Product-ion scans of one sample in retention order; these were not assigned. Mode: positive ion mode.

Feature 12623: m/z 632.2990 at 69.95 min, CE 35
192.1064, 3 / 194.0052, 3 / 204.0746, 7 / 246.1604, 2 / 260.1142, 3 / 295.1002, 65 / 300.2798, 5 / 307.1581, 9 / 314.2025, 3 / 323.4032, 4 / 333.2237, 3 / 335.3036, 4 / 348.2209, 6 / 349.2379, 7 / 356.2668, 27 / 357.3778, 2 / 361.2990, 3 / 382.3059, 75 / 384.3207, 14 / 400.2675, 15 / 416.2463, 4 / 417.3069, 5 / 429.4010, 4 / 439.4189, 3 / 485.2821, 100 / 503.2857, 6 / 557.3677, 14 / 614.3931, 4

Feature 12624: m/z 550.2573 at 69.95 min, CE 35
308.1699, 2 / 403.3170, 100 / 421.1362, 9 / 475.3274, 7 / 532.2950, 2

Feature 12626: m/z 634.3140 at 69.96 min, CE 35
209.0529, 10 / 210.0587, 4 / 223.1040, 2 / 235.0706, 7 / 238.0881, 10 / 249.1449, 3 / 263.2260, 3 / 277.2327, 5 / 295.1475, 13 / 303.2203, 3 / 313.1515, 34 / 325.2867, 4 / 326.3506, 5 / 327.3878, 2 / 328.2548, 4 / 359.1823, 88 / 383.3919, 3 / 385.3685, 16 / 402.3171, 23 / 413.3174, 7 / 486.3595, 5 / 487.3433, 3 / 488.4297, 18 / 504.7770, 9 / 505.3850, 100 / 559.3459, 18 / 616.3929, 7 / 617.3856, 3

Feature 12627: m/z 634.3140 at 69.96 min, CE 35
191.2152, 7 / 209.0388, 7 / 210.0733, 3 / 221.1178, 2 / 235.1529, 5 / 238.1712, 7 / 249.2245, 3 / 263.0553, 3 / 277.1434, 4 / 295.1277, 7 / 313.1160, 23 / 314.1599, 3 / 327.2701, 4 / 328.3495, 4 / 359.2203, 69 / 360.2834, 14 / 385.2104, 13 / 386.4453, 2 / 402.2092, 22 / 403.3036, 3 / 413.2965, 4 / 488.3422, 11 / 489.2170, 3 / 505.2934, 100 / 506.3671, 18 / 559.4035, 14 / 560.3991, 4 / 616.4649, 3

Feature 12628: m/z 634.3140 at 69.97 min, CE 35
209.0693, 5 / 210.1584, 6 / 238.1035, 5 / 295.1462, 6 / 296.0725, 3 / 313.1377, 17 / 314.2242, 13 / 315.3057, 4 / 326.2837, 6 / 359.1846, 32 / 360.2410, 52 / 361.3026, 12 / 385.3016, 6 / 386.2861, 12 / 402.2215, 8 / 403.2685, 18 / 404.3799, 5 / 414.2704, 4 / 488.5474, 4 / 489.4145, 12 / 490.3940, 5 / 505.4359, 26 / 506.3184, 100 / 507.3832, 23 / 560.3760, 13 / 561.4818, 3 / 617.4894, 4 / 618.4748, 4

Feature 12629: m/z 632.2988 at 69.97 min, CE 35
192.1140, 3 / 204.1074, 8 / 246.1643, 3 / 260.1646, 3 / 295.1105, 61 / 300.2822, 5 / 307.1277, 9 / 314.2359, 3 / 323.3029, 4 / 333.2867, 3 / 335.0754, 3 / 348.2144, 4 / 349.2529, 6 / 356.3560, 24 / 357.4161, 3 / 375.2259, 3 / 382.3229, 75 / 383.4578, 3 / 384.3604, 12 / 400.2235, 13 / 416.3193, 3 / 417.2532, 6 / 429.3080, 4 / 439.3200, 3 / 485.2637, 100 / 503.2092, 6 / 557.3677, 13 / 614.3065, 3

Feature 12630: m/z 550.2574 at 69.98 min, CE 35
403.2905, 100 / 421.2288, 8 / 475.3135, 9 / 532.3112, 2

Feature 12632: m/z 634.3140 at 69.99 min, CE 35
191.1841, 6 / 207.1088, 2 / 209.0112, 10 / 210.0644, 3 / 221.1755, 3 / 223.0822, 3 / 235.1258, 5 / 237.9965, 11 / 249.1292, 3 / 263.2522, 4 / 295.1960, 10 / 313.1618, 27 / 325.2696, 4 / 326.2621, 6 / 327.2591, 4 / 328.3400, 3 / 359.2973, 86 / 381.2193, 2 / 383.3511, 3 / 385.3395, 17 / 402.1657, 24 / 413.3900, 5 / 486.3748, 5 / 487.5118, 3 / 488.3596, 13 / 505.2651, 100 / 559.3818, 19 / 616.4659, 3

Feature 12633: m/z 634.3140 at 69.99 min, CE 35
191.2284, 5 / 209.0498, 10 / 210.1310, 4 / 221.1699, 3 / 223.0887, 3 / 235.1380, 5 / 238.0230, 6 / 263.2206, 3 / 277.1032, 3 / 295.1763, 7 / 313.1895, 22 / 326.3275, 5 / 327.4011, 4 / 359.2070, 71 / 360.2744, 14 / 385.2423, 12 / 386.3672, 3 / 402.1629, 19 / 403.3252, 5 / 413.2056, 3 / 487.4368, 4 / 488.3057, 16 / 489.3634, 3 / 505.2840, 100 / 506.3212, 19 / 559.4307, 13 / 560.4401, 5 / 616.4595, 5

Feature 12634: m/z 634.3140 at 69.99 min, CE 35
191.1250, 4 / 209.0946, 7 / 210.1039, 7 / 237.9884, 6 / 239.1624, 4 / 295.1187, 4 / 313.1378, 12 / 314.1519, 13 / 326.2560, 4 / 327.3867, 5 / 328.2444, 4 / 359.2061, 29 / 360.2537, 57 / 361.2649, 14 / 385.2933, 6 / 386.3114, 10 / 402.2473, 6 / 403.2344, 17 / 414.2638, 5 / 488.3568, 6 / 489.3397, 11 / 505.2548, 20 / 506.3209, 100 / 507.3404, 22 / 560.4316, 12 / 561.3676, 4 / 617.4847, 5 / 618.3439, 4

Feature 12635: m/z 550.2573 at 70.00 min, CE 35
403.2996, 100 / 421.2177, 8 / 475.3560, 7

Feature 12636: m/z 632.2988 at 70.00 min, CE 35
192.1750, 2 / 194.0659, 2 / 204.1531, 6 / 220.1746, 2 / 246.2181, 3 / 260.0963, 3 / 295.1660, 66 / 307.2108, 9 / 323.2731, 3 / 326.2088, 4 / 333.2407, 4 / 335.2466, 4 / 348.2259, 5 / 349.1787, 5 / 356.3474, 27 / 373.1734, 3 / 382.3416, 76 / 384.3754, 13 / 400.3574, 17 / 401.2836, 3 / 416.3494, 3 / 417.3550, 7 / 429.3214, 5 / 439.3472, 3 / 485.3713, 100 / 503.2462, 7 / 557.3704, 12 / 614.4286, 3

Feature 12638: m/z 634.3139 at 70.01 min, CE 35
191.2297, 7 / 209.1376, 11 / 223.1790, 4 / 235.1006, 8 / 238.0261, 6 / 249.2686, 3 / 263.1681, 3 / 277.0720, 3 / 295.1243, 14 / 296.2302, 3 / 313.1428, 20 / 325.2274, 6 / 326.2770, 7 / 327.3422, 3 / 328.3813, 4 / 359.2780, 84 / 383.4449, 4 / 385.3417, 20 / 402.2987, 23 / 413.3311, 4 / 486.4024, 7 / 487.3779, 4 / 488.4020, 15 / 505.2928, 100 / 558.4550, 3 / 559.4590, 15 / 616.4180, 5 / 617.4802, 3

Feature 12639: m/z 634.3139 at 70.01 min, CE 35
191.1589, 5 / 209.0883, 10 / 210.1081, 4 / 223.0797, 3 / 235.0633, 3 / 238.0229, 7 / 249.1755, 4 / 263.0775, 3 / 277.1934, 3 / 295.1960, 9 / 313.1136, 22 / 314.2642, 4 / 325.3111, 5 / 326.2699, 5 / 327.3111, 4 / 328.3114, 3 / 359.2068, 76 / 360.3053, 16 / 385.2778, 12 / 402.2220, 24 / 403.3056, 6 / 413.4736, 3 / 488.2964, 16 / 505.2818, 100 / 506.3062, 20 / 559.3465, 14 / 560.5145, 4 / 616.3898, 3

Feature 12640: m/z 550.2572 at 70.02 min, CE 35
403.3055, 100 / 421.1910, 8 / 475.3367, 8

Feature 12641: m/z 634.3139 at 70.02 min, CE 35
191.1334, 4 / 208.9936, 10 / 210.0306, 6 / 238.0734, 5 / 239.0724, 4 / 295.1406, 5 / 313.1214, 14 / 314.1825, 14 / 315.1893, 5 / 327.3886, 5 / 328.3428, 4 / 359.2286, 32 / 360.2256, 59 / 361.2976, 11 / 385.1300, 7 / 386.2889, 12 / 402.3031, 8 / 403.2614, 17 / 404.3295, 4 / 414.2743, 4 / 488.2448, 5 / 489.3347, 13 / 490.3606, 5 / 505.3327, 21 / 506.2877, 100 / 507.3908, 21 / 560.3652, 17 / 561.3876, 5

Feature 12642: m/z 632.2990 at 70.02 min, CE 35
192.0663, 3 / 194.0510, 3 / 204.0923, 7 / 220.2178, 2 / 246.2852, 2 / 260.2239, 3 / 295.1349, 62 / 300.2043, 3 / 307.0847, 9 / 314.2540, 3 / 326.2965, 4 / 333.2411, 4 / 335.2317, 2 / 348.2030, 5 / 349.1842, 6 / 356.3154, 25 / 382.3341, 80 / 383.6695, 2 / 384.4307, 12 / 400.3159, 13 / 416.2706, 3 / 417.2881, 4 / 429.4097, 4 / 439.4505, 3 / 485.2649, 100 / 503.3766, 4 / 557.3433, 15 / 614.2967, 4

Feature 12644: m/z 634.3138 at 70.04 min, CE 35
191.1569, 5 / 209.0284, 14 / 210.1194, 4 / 223.1735, 4 / 235.1409, 7 / 238.0033, 11 / 263.2620, 3 / 277.1412, 4 / 295.1301, 13 / 296.1765, 3 / 303.2676, 3 / 313.1982, 27 / 325.3548, 4 / 326.3020, 7 / 327.3279, 3 / 341.3412, 3 / 353.1651, 3 / 359.2317, 79 / 381.2187, 3 / 383.3922, 4 / 385.3038, 19 / 402.2321, 27 / 413.1310, 7 / 486.3255, 7 / 488.4013, 17 / 505.3002, 100 / 559.4072, 17 / 616.4212, 5

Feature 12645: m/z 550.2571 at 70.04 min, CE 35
403.2990, 100 / 421.1290, 9 / 475.3756, 8

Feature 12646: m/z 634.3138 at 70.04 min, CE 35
191.2335, 7 / 209.0117, 9 / 223.0511, 4 / 235.1986, 3 / 238.1652, 7 / 263.2081, 5 / 295.1613, 8 / 303.0566, 4 / 313.1634, 23 / 314.1683, 4 / 325.3148, 4 / 326.3406, 4 / 327.2507, 5 / 359.2435, 82 / 360.2075, 13 / 385.3114, 15 / 386.4059, 3 / 402.2393, 20 / 403.3447, 5 / 413.3466, 4 / 487.4345, 4 / 488.3721, 12 / 505.3101, 100 / 506.2811, 23 / 559.4103, 17 / 560.4993, 6 / 616.5932, 4 / 617.5728, 5

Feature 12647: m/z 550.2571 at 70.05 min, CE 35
308.2022, 2 / 403.3079, 100 / 404.3860, 48 / 421.1042, 12 / 422.2648, 4 / 475.2412, 7 / 476.3896, 5

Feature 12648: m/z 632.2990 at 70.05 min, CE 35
194.0549, 2 / 204.1142, 6 / 220.0029, 3 / 246.2596, 4 / 260.1833, 3 / 295.0835, 67 / 300.2722, 3 / 307.1846, 8 / 323.1802, 5 / 326.2110, 3 / 333.1223, 2 / 335.2348, 2 / 348.2776, 5 / 349.2773, 6 / 356.2748, 25 / 361.2749, 4 / 373.3094, 2 / 382.3079, 77 / 384.3666, 13 / 400.3026, 16 / 416.3624, 2 / 417.2737, 3 / 429.4301, 3 / 439.4386, 2 / 485.2604, 100 / 503.2876, 5 / 557.3801, 15 / 614.3185, 4

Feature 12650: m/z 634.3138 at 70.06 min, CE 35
191.2043, 7 / 194.9991, 3 / 209.0930, 10 / 210.1350, 3 / 223.1772, 3 / 235.1049, 4 / 238.1079, 12 / 249.1245, 3 / 263.1077, 4 / 295.1054, 10 / 296.2073, 3 / 303.2185, 3 / 313.2020, 26 / 325.2871, 4 / 326.3191, 6 / 327.3908, 3 / 359.2250, 79 / 383.3869, 4 / 385.3492, 15 / 402.3262, 24 / 413.2585, 6 / 486.3739, 6 / 487.5715, 5 / 488.3464, 14 / 505.2941, 100 / 559.4982, 15 / 616.3756, 5 / 617.3741, 3

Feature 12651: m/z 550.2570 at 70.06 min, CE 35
403.2999, 100 / 421.1395, 8 / 475.2818, 8

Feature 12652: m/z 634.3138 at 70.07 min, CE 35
191.2148, 6 / 209.0715, 9 / 210.1055, 4 / 223.1770, 4 / 235.1462, 4 / 238.1592, 7 / 249.2123, 3 / 263.2258, 3 / 276.9395, 3 / 295.1518, 7 / 313.1482, 23 / 314.1957, 3 / 325.2880, 5 / 326.3849, 6 / 327.3431, 4 / 359.2000, 76 / 360.2599, 14 / 385.2615, 14 / 402.2338, 19 / 403.3348, 3 / 413.3190, 6 / 488.3160, 13 / 489.3984, 3 / 505.3002, 100 / 506.2834, 24 / 559.4075, 14 / 560.4072, 5 / 616.3947, 4

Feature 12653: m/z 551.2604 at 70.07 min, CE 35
179.0280, 2 / 403.3361, 100 / 404.3661, 48 / 421.1359, 13 / 422.2879, 3 / 475.3022, 7 / 476.3174, 4

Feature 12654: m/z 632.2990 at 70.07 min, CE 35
204.0369, 8 / 220.1798, 3 / 246.2071, 3 / 260.2283, 3 / 293.1837, 3 / 295.1621, 69 / 300.1625, 3 / 307.1755, 10 / 314.2525, 3 / 323.0951, 4 / 326.3158, 3 / 333.1472, 3 / 348.0978, 5 / 349.1971, 7 / 356.2505, 29 / 361.3372, 3 / 373.3306, 3 / 382.3265, 79 / 384.2894, 14 / 400.2523, 16 / 416.1431, 3 / 417.3567, 8 / 429.2270, 5 / 439.4191, 3 / 485.3474, 100 / 503.1198, 4 / 557.5154, 14 / 614.4162, 5

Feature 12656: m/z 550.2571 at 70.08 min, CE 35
403.3010, 100 / 421.2065, 7 / 475.3765, 8

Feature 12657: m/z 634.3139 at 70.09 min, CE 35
191.1951, 4 / 209.0930, 11 / 210.0759, 5 / 223.1141, 3 / 235.1444, 5 / 238.1361, 7 / 249.1110, 3 / 263.1327, 4 / 277.1909, 4 / 295.1196, 11 / 296.1895, 3 / 313.1901, 26 / 325.3002, 5 / 326.3112, 6 / 327.2161, 3 / 328.2366, 3 / 359.2144, 84 / 381.3263, 3 / 382.3195, 3 / 383.4023, 4 / 385.3610, 14 / 402.2489, 19 / 413.3312, 4 / 486.5430, 3 / 488.3384, 12 / 505.2525, 100 / 559.4847, 19 / 616.5835, 5

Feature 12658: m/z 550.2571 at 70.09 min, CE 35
403.2997, 100 / 404.2921, 37 / 421.1637, 11 / 422.1859, 3 / 475.3026, 8 / 476.3430, 4

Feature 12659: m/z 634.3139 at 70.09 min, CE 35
191.1384, 6 / 209.0315, 9 / 209.9916, 5 / 235.0734, 4 / 238.1048, 5 / 249.0631, 3 / 295.1688, 8 / 313.1418, 23 / 314.2387, 4 / 325.2761, 3 / 326.3205, 6 / 327.3322, 3 / 359.1658, 73 / 360.3011, 14 / 385.2426, 16 / 386.2986, 4 / 402.2009, 21 / 403.3160, 3 / 413.2667, 5 / 487.3239, 4 / 488.3091, 13 / 489.4396, 3 / 505.2745, 100 / 506.2872, 19 / 559.3397, 11 / 560.4890, 4 / 616.3367, 4 / 617.4346, 3

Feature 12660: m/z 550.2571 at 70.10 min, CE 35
403.3278, 29 / 404.3105, 100 / 405.2891, 48 / 421.3527, 5 / 422.2090, 10 / 423.2833, 4 / 476.2766, 7 / 477.3138, 4

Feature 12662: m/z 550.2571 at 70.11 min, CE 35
403.2803, 100 / 421.1324, 7 / 475.2787, 8

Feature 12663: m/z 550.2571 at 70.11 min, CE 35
403.2838, 100 / 404.3875, 40 / 421.1028, 10 / 422.2150, 3 / 475.3054, 7 / 476.3250, 4

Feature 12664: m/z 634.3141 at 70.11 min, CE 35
208.9992, 13 / 210.1224, 4 / 221.1219, 4 / 223.1031, 4 / 235.1199, 4 / 238.0346, 11 / 249.1330, 4 / 295.2112, 10 / 296.2126, 4 / 303.2394, 3 / 313.1392, 31 / 325.3553, 4 / 326.3068, 7 / 327.2913, 5 / 328.2266, 5 / 341.2808, 3 / 357.4196, 3 / 359.2997, 77 / 383.3688, 5 / 385.3619, 20 / 402.2142, 27 / 413.2680, 4 / 486.4968, 7 / 488.4786, 14 / 505.2794, 100 / 558.8039, 3 / 559.4425, 15 / 616.5119, 4

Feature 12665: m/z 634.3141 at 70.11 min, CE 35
191.2004, 6 / 194.9409, 3 / 209.0443, 10 / 210.0349, 4 / 223.1018, 4 / 235.1019, 3 / 237.9598, 8 / 277.1877, 3 / 295.1667, 8 / 313.1812, 22 / 314.1864, 3 / 325.2582, 5 / 327.3419, 4 / 359.2410, 73 / 360.2684, 11 / 385.2103, 17 / 386.3596, 4 / 402.2099, 20 / 403.3193, 5 / 413.2766, 7 / 487.3019, 4 / 488.3784, 15 / 489.4337, 3 / 505.2896, 100 / 506.2875, 20 / 559.4404, 17 / 560.4407, 6 / 616.5466, 4

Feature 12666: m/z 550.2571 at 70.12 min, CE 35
403.3433, 31 / 404.3199, 100 / 405.3060, 45 / 421.3625, 4 / 422.2418, 10 / 423.3164, 3 / 476.3506, 9 / 477.4119, 4

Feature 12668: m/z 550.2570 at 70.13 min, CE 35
403.3044, 100 / 421.1344, 7 / 475.3138, 10

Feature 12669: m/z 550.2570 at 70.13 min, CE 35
403.2938, 100 / 404.3329, 42 / 421.1371, 11 / 422.1437, 4 / 475.2728, 8 / 476.2751, 4

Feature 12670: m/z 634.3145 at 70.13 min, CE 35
189.2195, 3 / 191.1740, 6 / 209.0733, 12 / 210.1140, 3 / 221.1506, 3 / 223.2008, 3 / 234.9993, 4 / 238.1079, 9 / 249.1930, 3 / 263.2498, 3 / 295.0716, 11 / 313.1284, 27 / 325.2460, 3 / 326.3397, 5 / 327.2873, 3 / 328.4080, 4 / 359.2037, 83 / 383.4399, 3 / 384.2825, 3 / 385.2502, 14 / 401.0790, 3 / 402.2059, 20 / 413.3221, 5 / 486.3203, 8 / 488.4434, 11 / 505.2667, 100 / 559.4274, 15 / 616.3757, 5

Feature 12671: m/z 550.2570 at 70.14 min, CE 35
403.3168, 30 / 404.3185, 100 / 405.3063, 53 / 421.2356, 3 / 422.1625, 10 / 423.1710, 4 / 476.3453, 7 / 477.2859, 5 / 533.2648, 3

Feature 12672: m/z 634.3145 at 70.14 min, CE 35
191.2442, 5 / 209.1766, 12 / 210.1283, 4 / 220.9523, 3 / 223.0883, 3 / 235.1810, 6 / 238.0582, 7 / 295.0845, 9 / 313.1553, 28 / 314.1472, 4 / 325.3176, 5 / 326.2797, 4 / 327.2265, 3 / 359.2108, 78 / 360.2419, 16 / 385.3044, 15 / 386.3801, 3 / 402.2145, 24 / 403.3445, 4 / 413.2923, 5 / 487.3499, 3 / 488.3240, 13 / 505.2593, 100 / 506.3738, 24 / 559.3934, 14 / 560.3793, 5 / 616.4833, 3 / 617.5132, 4

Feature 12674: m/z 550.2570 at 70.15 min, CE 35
403.2764, 100 / 421.1350, 8 / 475.3840, 8

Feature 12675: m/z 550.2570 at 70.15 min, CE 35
179.0296, 3 / 403.3070, 100 / 404.2852, 52 / 421.1393, 11 / 422.1339, 4 / 475.3094, 6 / 476.3682, 6

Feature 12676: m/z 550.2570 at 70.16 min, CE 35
403.3220, 31 / 404.3490, 100 / 405.3018, 53 / 421.2623, 4 / 422.1876, 10 / 423.2910, 5 / 476.3065, 9 / 477.3389, 5

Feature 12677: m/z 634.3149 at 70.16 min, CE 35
191.1789, 7 / 195.0533, 3 / 209.0563, 10 / 210.1387, 3 / 221.0808, 3 / 222.9778, 4 / 235.0898, 5 / 238.1985, 5 / 249.1063, 3 / 263.2253, 3 / 277.2473, 3 / 295.1390, 10 / 303.1205, 3 / 313.2126, 28 / 325.2596, 4 / 326.3694, 7 / 327.3290, 3 / 328.3782, 3 / 359.2001, 85 / 385.1809, 25 / 402.3167, 23 / 413.2769, 5 / 486.3207, 10 / 487.3881, 5 / 488.3665, 14 / 505.3533, 100 / 559.3498, 15 / 616.3243, 8

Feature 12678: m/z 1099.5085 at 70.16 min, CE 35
663.2233, 17 / 832.5901, 100 / 856.2766, 42 / 868.9547, 11 / 950.7001, 59 / 952.6088, 29 / 969.4546, 14 / 977.9138, 33 / 1006.7812, 75

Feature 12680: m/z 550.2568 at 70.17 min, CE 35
403.2933, 100 / 421.1526, 8 / 475.2386, 9

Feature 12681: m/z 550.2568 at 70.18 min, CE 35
403.3254, 100 / 404.2898, 54 / 421.1370, 11 / 422.2430, 4 / 475.2963, 8 / 476.3912, 4

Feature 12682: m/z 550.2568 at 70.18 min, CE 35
403.3196, 31 / 404.2964, 100 / 405.3397, 46 / 421.3607, 4 / 422.2274, 10 / 423.2335, 3 / 476.3467, 9 / 477.3982, 3

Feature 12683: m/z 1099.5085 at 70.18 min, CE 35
483.3557, 68 / 504.7298, 25 / 726.5284, 100 / 769.8214, 22 / 932.3344, 32 / 937.2451, 14 / 951.5848, 19 / 959.2441, 22 / 1063.2537, 24 / 1080.9397, 46 / 1082.1788, 25

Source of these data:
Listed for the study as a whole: Petroselinum crispum, blank sample
Instrument: LTQ-FT (Thermo Fisher Scientific)
This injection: tissue: root; organism: Petroselinum crispum; treatment: cultivation shelf grown; cultivar: Paramount
Data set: LC-MS analysis of parsley
Accession: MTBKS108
